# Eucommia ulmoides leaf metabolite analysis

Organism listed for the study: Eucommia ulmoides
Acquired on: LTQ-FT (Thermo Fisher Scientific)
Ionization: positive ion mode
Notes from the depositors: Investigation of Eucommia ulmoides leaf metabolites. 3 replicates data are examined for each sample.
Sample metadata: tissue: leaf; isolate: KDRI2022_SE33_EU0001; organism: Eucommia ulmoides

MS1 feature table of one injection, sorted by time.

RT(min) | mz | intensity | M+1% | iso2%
43.63 | 802.445 | 1.9e4 | - | -
43.63 | 802.417 | 1.5e4 | 44 | -
43.66 | 863.515 | 4.3e4 | 48 | 12
43.66 | 863.496 | 1.6e4 | - | -
43.66 | 858.509 | 1.4e4 | 28 | -
43.66 | 807.372 | 1.3e4 | 27 | -
43.66 | 863.464 | 1.2e4 | 44 | -
43.70 | 858.559 | 4.8e4 | 54 | 12
43.70 | 807.416 | 4.3e4 | 29 | -
43.70 | 489.358 | 3.1e4 | - | -
43.70 | 777.404 | 2.6e4 | - | -
43.70 | 778.407 | 2.1e4 | - | -
43.70 | 577.374 | 1.9e4 | - | -
43.70 | 559.363 | 1.7e4 | - | -
43.70 | 772.449 | 1.7e4 | - | -
43.70 | 805.511 | 1.7e4 | 53 | -
43.70 | 379.039 | 1.4e4 | - | -
43.70 | 787.500 | 1.3e4 | 41 | -
43.70 | 795.452 | 1.3e4 | - | -
43.74 | 308.002 | 4.0e4 | 21 | -
43.74 | 790.445 | 4.0e4 | 35 | -
43.74 | 790.418 | 3.9e4 | - | -
43.74 | 881.492 | 2.8e4 | 60 | -
43.74 | 795.400 | 2.8e4 | 38 | -
43.74 | 795.373 | 2.6e4 | 42 | -
43.74 | 921.462 | 2.4e4 | 45 | -
43.74 | 557.384 | 2.4e4 | - | -
43.74 | 737.412 | 2.4e4 | 49 | -
43.74 | 916.472 | 2.1e4 | 47 | -
43.74 | 921.428 | 2.1e4 | 53 | -
43.74 | 916.507 | 1.6e4 | 74 | -
43.74 | 879.457 | 1.6e4 | - | -
43.74 | 395.219 | 1.3e4 | - | -
43.74 | 625.447 | 1.3e4 | - | -
43.78 | 879.510 | 6.2e4 | 45 | 16
43.78 | 235.181 | 6.1e4 | - | -
43.78 | 811.447 | 3.9e4 | 44 | -
43.78 | 806.492 | 3.5e4 | 49 | -
43.78 | 755.423 | 2.1e4 | - | -
43.78 | 377.042 | 2.0e4 | - | -
43.78 | 701.427 | 1.3e4 | - | -
43.78 | 719.437 | 1.2e4 | 73 | 29
43.82 | 775.425 | 3.5e4 | 29 | -
43.82 | 744.454 | 1.4e4 | 42 | -
43.85 | 932.465 | 3.9e4 | 49 | -
43.85 | 897.487 | 3.8e4 | 53 | -
43.85 | 932.502 | 3.6e4 | 37 | -
43.85 | 874.536 | 2.7e4 | 53 | -
43.85 | 874.503 | 2.7e4 | 49 | 15
43.85 | 937.457 | 2.5e4 | 65 | -
43.85 | 770.470 | 2.5e4 | 40 | -
43.85 | 937.421 | 2.1e4 | 61 | -
43.85 | 839.517 | 1.4e4 | 56 | -
43.85 | 897.466 | 1.2e4 | 35 | -
43.88 | 689.319 | 7.0e4 | 46 | 10
43.88 | 684.365 | 6.4e4 | 40 | -
43.88 | 487.306 | 5.2e4 | 24 | -
43.88 | 649.331 | 4.3e4 | 32 | -
43.88 | 760.449 | 3.4e4 | 40 | -
43.88 | 879.474 | 2.8e4 | 44 | -
43.88 | 505.316 | 2.6e4 | 26 | -
43.88 | 705.326 | 2.1e4 | 42 | -
43.88 | 879.491 | 1.3e4 | 69 | -
43.92 | 765.404 | 2.4e4 | 43 | -
43.92 | 821.506 | 1.5e4 | 46 | -
43.92 | 379.039 | 1.4e4 | 24 | 35
43.96 | 756.454 | 6.1e4 | 41 | -
43.96 | 721.417 | 4.4e4 | 32 | -
43.96 | 793.400 | 3.4e4 | 50 | -
43.96 | 788.444 | 2.4e4 | 57 | -
43.96 | 599.410 | 2.1e4 | 34 | -
43.96 | 822.487 | 1.8e4 | 58 | -
43.96 | 904.565 | 1.4e4 | - | -
43.99 | 761.371 | 1.2e4 | 32 | -
44.02 | 930.507 | 1.9e4 | 46 | -
44.02 | 935.463 | 1.4e4 | 55 | -
44.06 | 890.497 | 2.1e4 | 36 | -
44.06 | 907.468 | 1.8e4 | 49 | 9
44.06 | 890.530 | 1.7e4 | 50 | -
44.06 | 311.995 | 1.2e4 | - | -
44.10 | 890.550 | 7.3e4 | 54 | 15
44.10 | 895.505 | 4.7e4 | 49 | 16
44.10 | 380.032 | 2.6e4 | 22 | -
44.10 | 540.613 | 2.2e4 | 66 | -
44.10 | 909.520 | 1.2e4 | - | -
44.18 | 1037.531 | 2.0e4 | 59 | -
44.18 | 861.481 | 1.3e4 | 40 | -
44.22 | 772.449 | 4.5e4 | 50 | -
44.22 | 920.524 | 4.4e4 | 56 | 14
44.22 | 925.479 | 3.4e4 | 54 | -
44.22 | 1032.575 | 2.9e4 | 57 | -
44.22 | 1016.581 | 1.4e4 | - | -
44.22 | 1021.537 | 1.3e4 | 51 | -
44.26 | 861.499 | 5.1e4 | 58 | 11
44.26 | 856.543 | 4.3e4 | 37 | 10
44.26 | 737.412 | 2.0e4 | 58 | -
44.26 | 793.436 | 1.7e4 | 60 | -
44.26 | 827.442 | 1.4e4 | 35 | -
44.26 | 311.995 | 1.4e4 | - | -
44.30 | 777.404 | 5.7e4 | 49 | -
44.30 | 893.489 | 2.2e4 | 64 | -
44.30 | 914.491 | 1.5e4 | 31 | -
44.30 | 1102.700 | 1.4e4 | - | -
44.30 | 777.364 | 1.2e4 | - | -
44.34 | 914.513 | 7.1e4 | 56 | 11
44.34 | 919.469 | 6.2e4 | 62 | 17
44.34 | 309.998 | 4.2e4 | - | -
44.34 | 879.475 | 3.4e4 | 41 | 15
44.34 | 380.032 | 2.8e4 | - | -
44.34 | 914.457 | 1.4e4 | 51 | -
44.34 | 379.039 | 1.4e4 | - | -
44.34 | 717.422 | 1.3e4 | - | -
44.34 | 919.412 | 1.2e4 | 56 | -
44.38 | 308.001 | 4.9e4 | - | -
44.38 | 758.470 | 2.4e4 | 48 | -
44.41 | 763.425 | 4.1e4 | 51 | 11
44.51 | 789.405 | 2.9e4 | 43 | -
44.51 | 784.449 | 2.1e4 | 41 | -
44.54 | 872.539 | 3.4e4 | 46 | -
44.58 | 774.465 | 4.2e4 | 39 | -
44.58 | 877.494 | 4.0e4 | - | -
44.58 | 779.421 | 3.1e4 | 36 | -
44.58 | 1007.557 | 2.3e4 | 65 | 19
44.58 | 1002.602 | 2.2e4 | 61 | 19
44.58 | 540.613 | 1.3e4 | - | -
44.62 | 665.390 | 1.5e4 | 23 | -
44.66 | 1023.552 | 6.7e4 | 57 | 18
44.66 | 775.385 | 4.4e4 | 35 | -
44.66 | 770.430 | 3.2e4 | 42 | -
44.66 | 965.549 | 1.7e4 | 51 | -
44.66 | 1018.528 | 1.7e4 | 50 | 18
44.66 | 387.702 | 1.6e4 | - | -
44.66 | 891.473 | 1.3e4 | 66 | -
44.69 | 775.410 | 4.4e4 | 29 | -
44.69 | 770.454 | 2.9e4 | 40 | -
44.69 | 735.432 | 2.5e4 | 42 | -
44.69 | 1034.521 | 2.1e4 | 45 | -
44.69 | 1018.570 | 1.4e4 | 59 | 28
44.76 | 786.487 | 1.4e4 | 53 | -
44.80 | 786.423 | 6.7e4 | 35 | 9
44.80 | 597.327 | 5.5e4 | 39 | -
44.80 | 791.379 | 5.3e4 | 33 | 13
44.80 | 786.450 | 4.9e4 | 29 | -
44.80 | 791.405 | 4.4e4 | 34 | 9
44.80 | 337.235 | 4.3e4 | 19 | -
44.80 | 332.280 | 2.2e4 | - | -
44.80 | 751.428 | 2.2e4 | 43 | -
44.80 | 769.438 | 1.8e4 | - | -
44.95 | 497.312 | 6.3e4 | 32 | -
44.95 | 904.474 | 4.9e4 | 52 | 13
44.95 | 904.509 | 4.5e4 | 49 | 16
44.95 | 1123.597 | 4.2e4 | 60 | -
44.95 | 869.491 | 4.0e4 | 49 | -
44.95 | 515.322 | 4.0e4 | - | -
44.95 | 545.384 | 3.2e4 | - | -
44.95 | 707.437 | 2.9e4 | 42 | 13
44.95 | 909.428 | 2.8e4 | 55 | -
44.95 | 909.463 | 2.1e4 | 57 | -
44.95 | 537.284 | 1.8e4 | 33 | -
45.07 | 308.001 | 4.8e4 | - | -
45.07 | 747.394 | 1.2e4 | - | -
45.11 | 920.467 | 3.7e4 | 56 | 16
45.11 | 885.486 | 2.6e4 | 32 | -
45.11 | 561.379 | 2.5e4 | 23 | -
45.11 | 717.422 | 2.5e4 | 38 | -
45.11 | 733.417 | 2.0e4 | 41 | -
45.11 | 555.369 | 1.8e4 | 27 | -
45.11 | 1005.541 | 1.3e4 | 66 | -
45.11 | 573.379 | 1.3e4 | 42 | -
45.11 | 705.422 | 1.3e4 | - | -
45.15 | 920.502 | 3.1e4 | 51 | 21
45.15 | 925.422 | 2.4e4 | 41 | -
45.15 | 651.390 | 2.1e4 | 59 | 12
45.15 | 925.457 | 1.8e4 | 47 | -
45.15 | 705.383 | 1.5e4 | 35 | -
45.20 | 309.999 | 3.1e4 | - | -
45.24 | 904.474 | 2.9e4 | 57 | -
45.24 | 904.509 | 2.8e4 | 62 | 21
45.24 | 545.384 | 2.8e4 | 29 | -
45.24 | 869.491 | 2.0e4 | - | -
45.24 | 909.428 | 1.7e4 | - | -
45.24 | 911.490 | 1.4e4 | - | -
45.28 | 380.032 | 2.3e4 | - | -
45.37 | 774.465 | 5.2e4 | 40 | 8
45.37 | 779.420 | 4.1e4 | 35 | -
45.37 | 789.405 | 3.5e4 | 40 | -
45.41 | 235.181 | 6.7e4 | - | -
45.41 | 1009.573 | 6.1e4 | 55 | -
45.41 | 1005.621 | 3.7e4 | - | -
45.41 | 920.467 | 2.9e4 | 47 | -
45.41 | 987.591 | 1.8e4 | 43 | -
45.41 | 885.486 | 1.8e4 | - | -
45.41 | 925.457 | 1.6e4 | - | -
45.41 | 857.547 | 1.4e4 | - | -
45.41 | 311.995 | 1.4e4 | - | -
45.41 | 921.505 | 1.3e4 | - | -
45.45 | 861.499 | 5.8e4 | - | -
45.45 | 733.415 | 4.8e4 | 37 | -
45.45 | 936.555 | 3.2e4 | 58 | -
45.45 | 749.410 | 2.8e4 | 55 | -
45.45 | 877.443 | 2.7e4 | - | -
45.45 | 744.454 | 2.6e4 | 41 | -
45.45 | 728.459 | 2.6e4 | 48 | -
45.45 | 872.488 | 2.5e4 | 50 | -
45.45 | 941.510 | 2.1e4 | 55 | -
45.45 | 756.454 | 1.4e4 | 34 | -
45.49 | 893.489 | 6.6e4 | 48 | 17
45.49 | 888.514 | 3.1e4 | 55 | -
45.49 | 888.481 | 2.9e4 | 49 | 12
45.49 | 893.436 | 1.6e4 | - | -
45.56 | 1016.581 | 3.9e4 | 65 | -
45.56 | 1021.536 | 3.2e4 | 47 | -
45.56 | 888.569 | 1.8e4 | 49 | -
45.56 | 952.549 | 1.5e4 | 50 | -
45.60 | 856.544 | 3.2e4 | - | -
45.60 | 862.503 | 2.7e4 | - | -
45.60 | 861.481 | 2.0e4 | 44 | -
45.60 | 1000.586 | 1.4e4 | - | -
45.64 | 309.999 | 3.7e4 | - | -
45.64 | 877.476 | 3.2e4 | 38 | 7
45.64 | 872.521 | 2.6e4 | 41 | 13
45.64 | 893.524 | 1.6e4 | 62 | -
45.64 | 878.446 | 1.3e4 | 31 | -
45.64 | 949.631 | 1.2e4 | - | -
45.72 | 589.374 | 1.5e4 | - | -
45.75 | 1004.617 | 6.5e4 | - | -
45.75 | 235.181 | 5.8e4 | - | -
45.75 | 308.001 | 4.4e4 | - | -
45.75 | 773.369 | 3.0e4 | 53 | -
45.75 | 773.395 | 2.9e4 | 55 | 10
45.75 | 751.428 | 2.6e4 | 33 | -
45.75 | 768.414 | 2.6e4 | 40 | -
45.75 | 768.440 | 2.0e4 | 42 | -
45.75 | 1006.624 | 1.3e4 | - | -
45.75 | 1011.579 | 1.3e4 | - | -
45.75 | 627.463 | 1.3e4 | 29 | -
45.75 | 789.384 | 1.2e4 | - | -
45.79 | 948.627 | 1.6e4 | - | -
45.83 | 761.410 | 2.1e4 | 34 | -
45.83 | 957.505 | 1.2e4 | 50 | -
45.86 | 1025.567 | 1.9e4 | 67 | 22
45.90 | 1020.610 | 3.1e4 | 53 | 17
45.90 | 380.032 | 2.0e4 | - | -
46.05 | 773.395 | 2.8e4 | - | -
46.05 | 773.369 | 2.7e4 | 44 | 11
46.05 | 731.399 | 2.0e4 | 50 | -
46.05 | 1023.482 | 1.5e4 | 47 | -
46.05 | 733.417 | 1.2e4 | - | -
46.09 | 235.181 | 6.2e4 | 4 | -
46.09 | 1018.570 | 2.5e4 | 62 | -
46.09 | 1018.528 | 2.4e4 | 54 | -
46.12 | 907.468 | 2.0e4 | 46 | -
46.12 | 902.513 | 1.9e4 | 48 | -
46.17 | 861.499 | 7.3e4 | 45 | -
46.17 | 763.425 | 6.6e4 | 50 | 16
46.17 | 758.470 | 5.3e4 | 59 | 15
46.17 | 856.544 | 4.9e4 | 38 | 10
46.17 | 747.430 | 4.8e4 | 37 | 7
46.17 | 949.554 | 3.2e4 | 59 | -
46.17 | 931.543 | 2.3e4 | - | -
46.17 | 1002.535 | 2.3e4 | 50 | 14
46.17 | 875.514 | 2.2e4 | 57 | -
46.17 | 1007.490 | 2.0e4 | 61 | -
46.17 | 1002.576 | 2.0e4 | 64 | -
46.17 | 689.427 | 1.9e4 | 43 | -
46.17 | 705.422 | 1.9e4 | 41 | -
46.17 | 1007.532 | 1.9e4 | 52 | -
46.17 | 380.032 | 1.8e4 | - | -
46.17 | 776.481 | 1.6e4 | 50 | -
46.17 | 376.029 | 1.4e4 | - | -
46.17 | 861.450 | 1.3e4 | 54 | -
46.17 | 763.386 | 1.3e4 | 43 | -
46.17 | 763.410 | 1.2e4 | 67 | -
46.21 | 518.325 | 5.2e4 | 27 | -
46.21 | 742.475 | 3.2e4 | 43 | -
46.25 | 845.504 | 3.3e4 | 60 | -
46.25 | 986.607 | 2.7e4 | 63 | 20
46.25 | 991.562 | 2.3e4 | 55 | -
46.25 | 840.548 | 2.1e4 | 50 | -
46.25 | 933.559 | 2.0e4 | 53 | -
46.25 | 771.505 | 1.4e4 | 42 | -
46.25 | 609.452 | 1.3e4 | 34 | -
46.29 | 1021.536 | 1.3e4 | 53 | -
46.33 | 1016.581 | 1.7e4 | 68 | -
46.36 | 775.385 | 7.1e4 | 36 | 7
46.36 | 870.523 | 5.9e4 | 56 | -
46.36 | 875.479 | 5.7e4 | 54 | -
46.36 | 770.454 | 5.4e4 | 37 | -
46.36 | 775.409 | 5.3e4 | 34 | 8
46.36 | 717.422 | 5.2e4 | 40 | -
46.36 | 735.432 | 4.2e4 | 50 | -
46.36 | 791.399 | 2.4e4 | - | -
46.36 | 387.702 | 2.2e4 | - | -
46.36 | 637.359 | 2.1e4 | - | -
46.36 | 475.306 | 1.6e4 | - | -
46.36 | 870.472 | 1.6e4 | 48 | -
46.36 | 870.505 | 1.3e4 | 38 | -
46.40 | 376.038 | 7.2e4 | - | -
46.40 | 859.483 | 5.5e4 | 59 | -
46.40 | 854.528 | 5.5e4 | 50 | -
46.40 | 635.395 | 5.0e4 | 28 | 7
46.40 | 859.434 | 1.5e4 | 50 | -
46.40 | 311.995 | 1.3e4 | - | -
46.44 | 539.374 | 4.7e4 | 32 | -
46.44 | 380.032 | 2.0e4 | - | -
46.44 | 557.363 | 1.2e4 | - | -
46.47 | 754.437 | 6.7e4 | 48 | -
46.47 | 754.461 | 5.9e4 | 57 | 20
46.47 | 719.403 | 1.6e4 | 35 | -
46.58 | 235.181 | 5.4e4 | - | -
46.58 | 875.461 | 1.4e4 | 57 | -
46.61 | 768.454 | 4.7e4 | 48 | -
46.61 | 773.395 | 3.1e4 | 58 | -
46.61 | 773.369 | 3.0e4 | 48 | -
46.61 | 875.427 | 1.3e4 | 49 | -
46.64 | 1000.586 | 5.8e4 | 57 | 19
46.64 | 1005.541 | 5.6e4 | 55 | 20
46.64 | 773.430 | 1.4e4 | 41 | -
46.64 | 965.550 | 1.3e4 | 53 | -
46.67 | 859.466 | 1.6e4 | - | -
46.79 | 877.476 | 3.7e4 | 38 | 9
46.79 | 989.547 | 2.9e4 | 58 | -
46.79 | 984.591 | 2.4e4 | 77 | -
46.79 | 949.555 | 1.2e4 | 76 | -
46.82 | 745.414 | 5.9e4 | 57 | 13
46.82 | 872.521 | 5.3e4 | 45 | 11
46.82 | 872.488 | 5.1e4 | 48 | 12
46.82 | 877.443 | 4.0e4 | 47 | 11
46.82 | 843.488 | 3.6e4 | 41 | -
46.82 | 325.144 | 2.4e4 | - | -
46.82 | 740.459 | 1.9e4 | 46 | 17
46.82 | 893.468 | 1.4e4 | 41 | -
46.82 | 438.733 | 1.2e4 | - | -
46.86 | 916.528 | 3.3e4 | 42 | -
46.86 | 921.484 | 2.8e4 | 51 | 15
46.86 | 733.415 | 1.5e4 | - | -
46.90 | 235.181 | 3.6e4 | - | -
46.94 | 856.525 | 6.3e4 | 39 | 9
46.94 | 861.481 | 6.0e4 | 48 | 12
46.94 | 861.450 | 4.9e4 | 53 | 14
46.94 | 428.258 | 2.0e4 | - | -
46.94 | 430.736 | 1.6e4 | 51 | -
46.97 | 856.494 | 6.5e4 | 41 | 8
46.97 | 705.422 | 2.0e4 | 32 | -
46.97 | 803.495 | 1.5e4 | - | -
47.01 | 757.376 | 6.6e4 | 34 | 11
47.01 | 717.422 | 6.5e4 | 45 | -
47.01 | 752.421 | 2.8e4 | 43 | -
47.01 | 555.369 | 2.7e4 | - | -
47.01 | 773.389 | 1.6e4 | 59 | -
47.01 | 573.379 | 1.4e4 | - | -
47.15 | 376.038 | 4.9e4 | - | -
47.15 | 308.001 | 3.1e4 | - | -
47.15 | 845.487 | 2.0e4 | 64 | 27
47.15 | 840.531 | 1.6e4 | 74 | 28
47.19 | 378.035 | 4.0e4 | - | -
47.19 | 845.455 | 2.3e4 | 58 | 20
47.19 | 380.032 | 1.3e4 | - | -
47.22 | 235.181 | 4.7e4 | - | -
47.22 | 879.473 | 1.5e4 | 37 | -
47.22 | 787.500 | 1.5e4 | 50 | 20
47.22 | 840.501 | 1.5e4 | 56 | 15
47.22 | 874.519 | 1.3e4 | - | -
47.28 | 763.425 | 6.7e4 | 51 | 11
47.28 | 758.469 | 5.6e4 | 53 | 13
47.32 | 987.530 | 1.3e4 | 44 | -
47.32 | 946.612 | 1.2e4 | - | -
47.35 | 951.567 | 1.2e4 | 53 | -
47.43 | 859.434 | 3.4e4 | 53 | 12
47.47 | 859.466 | 3.4e4 | 71 | -
47.50 | 857.467 | 2.4e4 | - | -
47.58 | 1018.633 | 1.3e4 | - | -
47.67 | 843.440 | 4.5e4 | 39 | -
47.67 | 421.731 | 1.2e4 | - | -
47.71 | 747.393 | 4.7e4 | 36 | -
47.71 | 742.438 | 4.7e4 | 41 | -
47.71 | 707.437 | 3.5e4 | 48 | 10
47.71 | 854.510 | 3.3e4 | 50 | -
47.71 | 854.479 | 3.1e4 | 48 | 19
47.71 | 561.379 | 1.8e4 | 44 | -
47.71 | 373.705 | 1.4e4 | - | -
47.75 | 747.416 | 5.0e4 | 17 | 10
47.75 | 742.461 | 4.3e4 | 37 | -
47.75 | 843.471 | 3.7e4 | 41 | -
47.75 | 763.410 | 2.4e4 | 55 | 9
47.75 | 758.431 | 2.4e4 | 50 | -
47.75 | 763.386 | 2.1e4 | - | -
47.75 | 758.456 | 1.9e4 | 75 | 25
47.75 | 527.298 | 1.5e4 | 27 | -
47.82 | 621.245 | 1.5e4 | 46 | -
47.82 | 621.284 | 1.2e4 | 42 | -
47.89 | 1241.535 | 2.6e4 | 93 | 48
47.93 | 838.533 | 6.5e4 | 47 | 17
47.93 | 643.253 | 6.3e4 | 37 | -
47.93 | 376.038 | 4.3e4 | - | -
47.93 | 764.429 | 4.2e4 | - | -
47.93 | 545.384 | 3.5e4 | 38 | -
47.93 | 838.485 | 1.5e4 | 44 | -
47.93 | 838.515 | 1.4e4 | 43 | -
47.96 | 621.262 | 1.4e4 | - | -
